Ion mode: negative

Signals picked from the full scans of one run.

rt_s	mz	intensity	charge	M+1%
611	118.919	4.1e0	-	-
612	174.863	1.7e1	-	-
612	102.934	1.1e1	-	-
613	270.861	1.0e1	-	-
613	190.883	6.1e0	-	-
615	136.888	8.8e0	-	-
616	340.855	8.1e0	-	-
617	322.754	4.1e0	-	-
618	184.890	8.9e0	-	-
619	118.930	1.4e1	-	-
619	344.853	5.1e0	-	-
620	675.348	1.3e1	-	-
621	103.922	5.1e0	-	-
622	117.925	1.2e1	-	-
622	429.798	5.1e0	-	-
622	169.872	5.1e0	-	-
624	144.893	2.5e1	-	-
624	176.851	1.2e1	-	-
624	262.815	9.1e0	-	-
624	101.932	5.1e0	-	-
626	102.949	1.9e1	-	-
626	220.828	6.1e0	-	-
626	188.882	6.1e0	-	-
627	117.930	1.5e1	-	-
627	112.983	1.1e1	-	-
627	518.257	8.9e0	-	-
629	202.891	1.1e1	-	-
629	259.812	4.1e0	-	-
630	475.260	1.5e1	-	-
630	178.839	1.0e1	-	-
631	161.890	2.2e1	-	-
631	401.799	7.1e0	-	-
631	529.690	5.1e0	-	-
632	146.937	8.2e0	-	-
633	143.896	1.2e1	-	-
634	593.268	1.7e1	-	-
634	302.772	5.1e0	-	-
635	117.927	1.5e1	-	-
635	243.854	7.1e0	-	-
635	199.853	6.1e0	-	-
636	291.193	8.1e0	-	-
636	101.967	8.1e0	-	-
637	137.006	1.3e1	-	-
637	189.888	4.1e0	-	-
638	418.962	8.1e0	-	-
639	136.890	7.2e0	-	-
639	163.904	5.1e0	-	-
639	246.928	4.1e0	-	-
641	146.897	2.2e1	-	-
642	158.892	2.4e1	-	-
642	137.010	8.1e0	-	-
643	158.935	5.1e0	-	-
644	174.863	1.7e1	-	-
644	186.938	6.1e0	-	-
645	140.900	1.3e1	-	-
645	129.927	4.1e0	-	-
647	418.971	6.1e0	-	-
648	187.887	8.1e0	-	-
648	101.968	6.1e0	-	-
649	148.897	1.1e1	-	-
650	145.896	1.1e1	-	-
651	176.854	1.8e1	-	-
651	140.896	1.3e1	-	-
651	188.878	6.1e0	-	-
651	114.937	5.1e0	-	-
652	198.896	7.1e0	-	-
652	199.847	5.1e0	-	-
652	101.964	4.7e0	-	-
653	134.891	1.4e1	-	-
653	146.932	1.1e1	-	-
653	242.860	6.1e0	-	-
655	174.858	1.4e1	-	-
655	201.887	6.1e0	-	-
656	117.929	1.6e1	-	-
657	190.887	1.2e1	-	-
659	102.933	1.5e1	-	-
660	174.862	1.6e1	-	-
660	104.929	5.1e0	-	-
661	134.897	8.1e0	-	-
661	259.819	6.7e0	-	-
661	311.168	6.1e0	-	-
661	677.365	6.1e0	-	-
661	125.928	3.0e0	-	-
662	140.902	1.4e1	-	-
664	265.142	1.6e1	-	-
665	137.011	1.0e1	-	-
666	161.890	2.0e1	-	-
667	112.985	1.2e1	-	-
668	621.183	7.1e0	-	-
668	101.970	6.1e0	-	-
668	248.938	5.1e0	-	-
669	576.201	2.1e1	-	-
669	178.848	1.5e1	-	-
669	117.928	1.5e1	-	-
669	259.825	8.1e0	-	-
669	368.151	6.1e0	-	-
669	261.815	6.0e0	-	-
671	580.195	1.1e1	-	-
672	136.893	8.6e0	-	-
673	102.940	1.6e1	-	-
